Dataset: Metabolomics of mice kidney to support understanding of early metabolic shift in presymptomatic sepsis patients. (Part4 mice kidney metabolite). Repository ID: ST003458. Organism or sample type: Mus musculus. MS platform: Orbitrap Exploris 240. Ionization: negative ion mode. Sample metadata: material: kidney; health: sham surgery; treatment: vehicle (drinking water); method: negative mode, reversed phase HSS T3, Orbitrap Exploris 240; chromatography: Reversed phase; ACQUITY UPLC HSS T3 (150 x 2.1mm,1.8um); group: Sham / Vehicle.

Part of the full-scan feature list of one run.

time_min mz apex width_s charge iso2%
1.16 229.012 2.5e5 5 - -
1.16 71.014 2.4e5 4 - -
1.16 365.049 1.9e5 3 - -
1.16 191.067 1.9e5 3 - -
1.16 176.817 1.7e5 3 - -
1.16 269.938 1.6e5 3 - -
1.16 200.881 1.4e5 3 - -
1.16 180.813 1.4e5 3 - -
1.16 215.868 1.4e5 5 - -
1.16 147.030 1.2e5 8 - -
1.16 80.917 1.2e5 3 - -
1.16 73.030 1.2e5 3 - -
1.16 209.030 1.0e5 3 - -
1.16 173.009 9.3e4 7 - -
1.16 216.135 9.1e4 3 - -
1.16 217.865 8.1e4 4 - -
1.16 146.961 7.1e4 11 - -
1.17 233.930 4.8e5 8 - -
1.17 186.934 4.3e5 7 - -
1.17 142.944 2.9e5 6 - -
1.17 129.936 2.7e5 7 - -
1.17 87.009 2.7e5 5 - -
1.17 214.049 2.1e5 3 - -
1.17 205.035 1.9e5 8 - -
1.17 158.931 1.6e5 3 - -
1.17 241.094 1.4e5 3 - -
1.17 161.009 1.4e5 3 - -
1.17 168.981 1.3e5 3 - -
1.17 144.952 1.1e5 4 - -
1.17 122.976 9.7e4 3 - -
1.17 223.933 9.3e4 3 - -
1.17 203.937 8.0e4 3 - -
1.17 218.078 7.1e4 3 - -
1.18 189.940 5.2e5 7 - -
1.18 141.936 4.6e5 7 - -
1.18 196.029 2.0e5 3 - -
1.18 177.913 1.4e5 5 - -
1.18 85.947 1.3e5 3 - -
1.18 201.052 1.3e5 3 - -
1.18 142.937 9.6e4 3 - -
1.18 277.140 9.0e4 3 - -
1.18 217.119 8.3e4 3 - -
1.18 233.971 8.2e4 3 - -
1.18 222.992 7.9e4 3 - -
1.19 289.974 2.4e5 3 - -
1.19 307.115 1.6e5 3 - -
1.19 248.922 1.5e5 3 - -
1.20 124.991 3.4e5 5 - -
1.20 258.979 2.4e5 2 - -
1.20 217.976 1.1e5 2 - -
1.20 159.030 9.1e4 4 - -
1.20 299.919 7.1e4 3 - -
1.21 129.019 2.5e5 8 - -
1.21 253.057 2.0e5 5 - -
1.21 91.004 1.6e5 4 - -
1.21 202.084 1.5e5 4 - -
1.21 156.078 1.3e5 3 - -
1.21 242.052 7.1e4 3 - -
1.21 174.102 6.3e4 3 - -
1.22 399.095 5.6e5 4 - -
1.22 219.062 3.2e5 4 - -
1.22 369.085 2.9e5 2 - -
1.22 189.052 2.7e5 3 - -
1.22 302.101 2.0e5 3 - -
1.22 293.050 2.0e5 3 - -
1.22 398.099 1.6e5 2 - -
1.22 322.095 1.5e5 3 - -
1.22 235.942 1.2e5 5 - -
1.22 397.079 1.2e5 4 - -
1.22 242.080 9.7e4 3 - -
1.22 168.028 6.9e4 4 - -
1.22 201.981 6.4e4 4 - -
1.23 151.077 4.7e5 3 - -
1.23 245.971 4.3e5 3 - -
1.23 347.018 3.3e5 3 - -
1.23 315.081 3.1e5 3 - -
1.23 286.974 2.9e5 3 - -
1.23 300.040 2.8e5 3 - -
1.23 306.969 2.5e5 3 - -
1.23 253.049 2.1e5 3 - -
1.23 352.093 2.1e5 3 - -
1.23 295.065 2.0e5 2 - -
1.23 339.074 1.5e5 3 - -
1.23 152.996 1.4e5 3 - -
1.23 246.073 1.3e5 2 - -
1.23 380.088 1.3e5 3 - -
1.23 331.055 1.2e5 3 - -
1.23 147.043 1.2e5 3 - -
1.23 180.060 1.0e5 6 - -
1.23 214.034 6.9e4 4 - -
1.24 368.124 4.1e5 3 - -
1.24 324.098 3.2e5 2 - -
1.24 232.094 2.5e5 3 - -
1.24 387.119 1.9e5 4 - -
1.24 443.121 1.0e5 3 - -
1.24 253.032 6.7e4 3 - -
1.25 275.054 3.6e5 4 - -
1.25 399.131 1.6e5 3 - -
1.25 75.009 1.3e5 7 - -
1.25 239.077 1.3e5 3 - -
1.25 288.120 9.0e4 3 - -
1.25 247.058 8.0e4 3 - -
1.25 229.047 7.6e4 3 - -
1.26 339.110 5.1e5 3 - -
1.26 119.035 4.6e5 5 - -
1.26 298.115 4.4e5 3 - -
1.26 300.130 4.3e5 5 - -
1.26 333.178 2.3e5 3 - -
1.26 396.199 1.5e5 2 - -
1.26 95.935 1.3e5 3 - -
1.26 140.984 1.3e5 3 - -
1.26 328.125 8.8e4 4 - -
1.28 161.046 1.8e5 7 - -
1.28 227.077 1.4e5 3 - -
1.28 321.131 9.0e4 3 - -
1.28 339.026 8.3e4 3 - -
1.29 308.099 2.0e5 3 1 -
1.29 279.005 1.1e5 3 - -
1.29 143.035 1.1e5 6 - -
1.29 162.077 8.3e4 3 - -
1.30 116.035 1.1e5 3 - -
1.31 142.999 5.5e5 3 - -
1.31 71.014 4.9e5 6 - -
1.31 124.007 4.4e5 2 - -
1.31 209.067 3.3e5 3 - -
1.31 87.009 3.2e5 3 - -
1.31 220.083 3.0e5 2 - -
1.31 164.039 2.6e5 3 - -
1.31 203.068 2.5e5 3 - -
1.31 293.049 1.9e5 2 - -
1.31 270.989 1.5e5 5 - -
1.31 266.088 1.4e5 5 - -
1.31 237.883 1.1e5 2 - -
1.31 236.078 8.6e4 3 - -
1.32 196.986 3.5e5 3 - -
1.32 126.905 3.0e5 5 - -
1.32 102.949 2.9e5 27 - -
1.32 178.978 2.9e5 3 - -
1.32 74.025 2.8e5 3 - -
1.32 99.009 2.1e5 5 - -
1.32 159.869 2.0e5 4 - -
1.32 244.141 1.8e5 3 - -
1.32 367.102 1.7e5 5 - -
1.32 116.047 1.5e5 3 - -
1.32 129.019 1.2e5 3 - -
1.33 226.801 4.8e5 3 - -
1.33 474.151 3.7e5 3 - -
1.33 425.107 2.5e5 3 - -
1.33 335.075 2.3e5 5 - -
1.33 118.993 1.6e5 19 - -
1.33 228.799 1.3e5 3 - -
1.33 260.089 1.0e5 5 - -
1.33 196.054 7.6e4 6 - -
1.34 374.856 5.0e5 2 - -
1.34 157.931 4.7e5 5 - -
1.34 229.937 3.8e5 5 - -
1.34 143.952 3.4e5 5 - -
1.34 185.947 3.3e5 4 - -
1.34 393.033 2.6e5 3 - -
1.34 316.739 2.4e5 2 - -
1.34 423.963 2.3e5 4 - -
1.34 233.929 2.2e5 5 - -
1.34 175.942 2.1e5 5 - -
1.34 424.971 2.1e5 3 - -
1.34 283.939 2.1e5 4 - -
1.34 325.950 2.0e5 2 - -
1.34 186.934 1.8e5 4 - -
1.34 267.945 1.8e5 3 - -
1.34 189.940 1.7e5 5 - -
1.34 282.999 1.6e5 3 - -
1.34 419.968 1.4e5 2 - -
1.34 600.997 1.3e5 3 - -
1.34 216.099 1.3e5 3 - -
1.34 288.120 1.2e5 4 - -
1.34 142.944 1.2e5 4 - -
1.34 102.934 1.2e5 13 - -
1.34 379.065 1.1e5 3 - -
1.34 203.087 9.9e4 4 - -
1.34 203.074 7.0e4 4 - -
1.35 609.992 2.5e5 3 - -
1.35 201.071 1.8e5 3 - -
1.35 459.939 1.7e5 3 - -
1.35 141.936 1.5e5 5 - -
1.35 282.921 1.5e5 4 - -
1.35 129.936 1.4e5 5 - -
1.35 767.067 1.2e5 3 - -
1.35 253.009 9.5e4 3 - -
1.35 303.921 8.7e4 3 - -
1.35 158.931 6.9e4 3 - -
1.37 422.107 4.8e5 5 - -
1.37 377.049 3.8e5 3 - -
1.37 503.176 1.7e5 3 - -
1.37 581.040 1.4e5 3 - -
1.37 460.947 1.4e5 3 - -
1.37 284.919 1.3e5 3 - -
1.37 347.860 1.3e5 4 - -
1.37 152.002 8.4e4 3 - -
1.37 301.163 8.4e4 3 - -
1.38 309.887 4.2e5 5 - -
1.38 157.037 3.9e5 3 - -
1.38 136.863 3.0e5 9 - -
1.38 274.918 2.0e5 3 - -
1.38 283.078 1.4e5 3 - -
1.38 345.864 1.3e5 3 - -
1.38 310.895 1.2e5 3 - -
1.38 152.986 1.2e5 2 - -
1.38 257.063 9.0e4 3 - -
1.38 312.892 7.6e4 3 - -
1.38 276.915 6.9e4 3 - -
1.39 334.076 4.5e5 5 - -
1.39 145.931 4.2e5 17 - -
1.39 300.040 2.4e5 3 - -
1.39 117.019 1.8e5 2 - -
1.39 215.033 7.3e4 4 - -
1.39 202.084 6.4e4 7 - -
1.39 212.005 6.4e4 3 - -
1.40 215.160 5.5e5 3 - -
1.40 105.019 5.4e5 3 - -
1.40 146.082 5.1e5 3 - -
1.40 152.120 2.9e5 3 - -
1.40 335.039 2.4e5 2 - -
1.40 145.062 1.9e5 3 - -
1.40 273.121 8.9e4 2 - -
1.40 113.989 8.6e4 13 - -
1.40 346.127 7.6e4 3 - -
1.40 249.079 6.3e4 3 - -
1.41 261.073 3.0e5 3 1 -
1.41 112.988 2.0e5 4 - -
1.41 186.983 1.8e5 3 - -
1.41 244.992 1.1e5 3 - -
1.41 246.110 8.7e4 3 - -
1.41 168.972 7.5e4 3 - -
1.42 184.986 5.6e5 3 - -
1.42 166.975 2.3e5 3 - -
1.42 130.999 1.3e5 3 - -
1.43 195.811 4.7e5 3 - -
1.43 237.934 3.6e5 3 - -
1.43 311.884 2.9e5 3 - -
1.43 164.836 2.7e5 5 - -
1.43 199.805 2.7e5 3 - -
1.43 255.822 2.2e5 3 - -
1.43 257.819 2.0e5 3 - -
1.43 247.963 1.3e5 4 - -
1.43 75.009 1.2e5 7 - -
1.43 345.864 1.1e5 3 - -
1.43 227.895 1.1e5 3 - -
1.43 221.842 9.7e4 3 - -
1.43 347.861 9.2e4 3 - -
1.43 163.847 8.9e4 5 - -
1.43 339.838 8.8e4 5 1 38
1.43 271.915 8.7e4 3 - -
1.43 313.881 7.1e4 3 - -
1.43 187.861 7.1e4 4 - -
1.43 126.881 6.7e4 4 - -
1.43 172.830 6.6e4 3 - -
1.43 168.836 6.3e4 3 - -
1.44 215.869 3.1e5 3 - -
1.44 125.873 3.1e5 3 - -
1.44 233.078 2.7e5 3 1 -
1.44 225.897 2.4e5 3 - -
1.44 207.837 2.1e5 3 - -
1.44 135.902 2.1e5 3 - -
1.44 217.866 2.0e5 3 - -
1.44 127.870 2.0e5 3 - -
1.44 205.840 1.9e5 3 - -
1.44 219.846 1.4e5 5 - -
1.44 170.833 1.0e5 3 - -
1.44 183.848 9.7e4 4 - -
1.44 161.850 7.5e4 5 - -
1.44 213.017 7.2e4 3 - -
1.44 147.030 7.1e4 4 - -
1.44 343.995 6.9e4 12 - -
1.44 209.834 6.9e4 5 - -
1.44 137.899 6.5e4 3 - -
1.44 287.052 6.4e4 3 - -
1.45 344.947 9.1e4 7 - -
1.47 302.147 2.5e5 3 - -
1.47 219.099 2.5e5 3 - -
1.47 203.067 1.4e5 3 - -
1.47 185.057 7.8e4 3 - -
1.48 324.094 4.2e5 3 - -
1.48 220.083 4.0e5 3 - -
1.48 370.047 3.3e5 3 - -
1.48 328.036 3.0e5 3 - -
1.48 283.078 2.9e5 3 1 -
1.48 103.004 2.7e5 3 - -
1.48 259.986 2.3e5 3 - -
1.48 406.112 2.2e5 3 - -
1.48 119.035 2.2e5 3 - -
1.48 380.167 2.1e5 3 - -
1.48 266.088 1.6e5 3 - -
1.48 278.088 1.3e5 5 1 -
1.48 329.045 1.2e5 3 - -
1.48 388.057 1.1e5 3 - -
1.48 417.917 1.1e5 3 1 -
1.48 374.042 1.1e5 3 - -
1.48 249.957 1.0e5 3 - -
1.48 214.989 9.1e4 3 - -
1.48 142.051 8.5e4 3 - -
1.48 284.047 8.3e4 3 - -
1.48 241.926 7.8e4 3 - -
1.48 384.072 7.3e4 4 - -
1.48 300.990 6.9e4 3 - -
1.48 267.994 6.6e4 3 - -
1.48 345.087 6.5e4 3 - -
1.48 308.971 6.4e4 4 - -
1.50 237.062 1.9e5 3 - -
1.50 263.038 1.4e5 5 - -
1.50 289.973 6.4e4 3 - -
1.51 195.051 4.3e5 4 - -
1.51 247.962 3.1e5 3 - -
1.51 239.930 2.2e5 4 - -
1.51 187.019 2.1e5 3 - -
1.51 131.035 1.9e5 3 - -
1.51 110.958 1.6e5 3 - -
1.51 277.904 1.3e5 3 - -
1.51 219.009 8.7e4 3 - -
1.51 183.879 8.1e4 3 - -
1.52 296.917 4.0e5 3 - -
1.52 183.848 3.4e5 3 - -
1.52 180.879 2.9e5 3 - -
1.52 185.845 2.1e5 3 - -
1.52 159.869 1.8e5 3 - -
1.52 260.940 1.5e5 3 - -
1.52 298.914 1.5e5 3 - -
1.53 178.978 5.1e5 7 - -
1.53 125.873 3.4e5 3 - -
1.53 271.105 3.1e5 3 1 -
1.53 217.866 2.2e5 3 - -
1.53 207.837 1.8e5 3 - -
1.53 197.808 1.8e5 5 - -
1.53 205.840 1.6e5 3 - -
1.53 195.811 1.5e5 5 - -
1.53 219.845 1.2e5 3 - -
1.53 238.875 9.0e4 3 - -
1.53 228.846 8.9e4 5 - -
1.53 218.817 8.9e4 4 - -
1.53 199.805 8.7e4 5 - -
1.53 220.814 7.6e4 4 - -
1.53 180.973 7.4e4 6 - -
1.53 163.847 7.2e4 4 - -
1.53 229.874 6.5e4 5 - -
1.54 225.897 5.4e5 4 - -
1.54 206.973 5.0e5 7 1 -
1.54 135.902 4.1e5 4 - -
1.54 207.931 3.7e5 5 - -
1.54 215.868 3.5e5 3 - -
1.54 129.936 2.8e5 3 - -
1.54 116.929 2.8e5 33 - -
1.54 127.870 2.1e5 3 - -
1.54 227.894 1.7e5 4 - -
1.54 144.923 1.3e5 3 - -
1.54 137.899 1.3e5 4 - -
1.54 197.902 1.2e5 3 - -
1.54 302.055 1.2e5 3 - -
1.54 173.926 1.1e5 3 - -
1.54 119.908 8.7e4 2 - -
1.54 85.947 8.5e4 3 - -
1.54 209.067 7.5e4 3 - -
1.54 179.936 7.1e4 5 - -
1.54 101.934 6.4e4 3 - -
1.56 189.088 5.5e5 2 - -
1.56 272.027 4.1e5 3 - -
1.56 99.009 3.3e5 3 - -
1.56 216.099 3.0e5 3 - -
1.56 232.931 2.7e5 3 1 -
1.56 96.970 2.5e5 15 - -
1.56 303.131 2.4e5 2 - -
1.56 274.105 2.4e5 2 - -
1.56 188.941 2.3e5 6 1 -
1.56 353.070 1.9e5 4 - -
1.56 243.062 1.7e5 2 - -
1.56 243.028 1.5e5 2 - -
1.56 233.930 1.5e5 4 - -
1.56 233.041 1.5e5 2 - -
1.56 159.078 1.4e5 3 - -
1.56 229.937 1.3e5 4 - -
1.56 170.941 1.3e5 57 - -
1.56 157.931 1.3e5 3 - -
1.56 203.067 1.2e5 3 - -
1.56 185.947 1.2e5 3 - -
1.56 160.062 1.1e5 3 - -
1.56 143.952 9.8e4 8 - -
1.56 101.941 9.7e4 4 - -
1.56 336.091 9.6e4 3 - -
1.56 222.098 9.3e4 3 - -
1.56 274.985 9.2e4 2 - -
1.56 128.035 8.4e4 3 - -
1.56 233.078 8.4e4 3 - -
1.56 185.057 7.9e4 3 - -
1.56 154.947 7.9e4 26 - -
1.56 229.987 7.5e4 4 - -
1.56 337.039 6.7e4 3 - -
1.56 314.043 6.5e4 2 - -
1.56 287.136 6.4e4 2 - -
1.56 189.940 6.4e4 6 - -
1.57 191.020 2.5e5 3 - -
1.57 287.002 2.3e5 2 - -
1.57 129.019 2.3e5 3 - -
1.57 162.982 2.1e5 18 - -
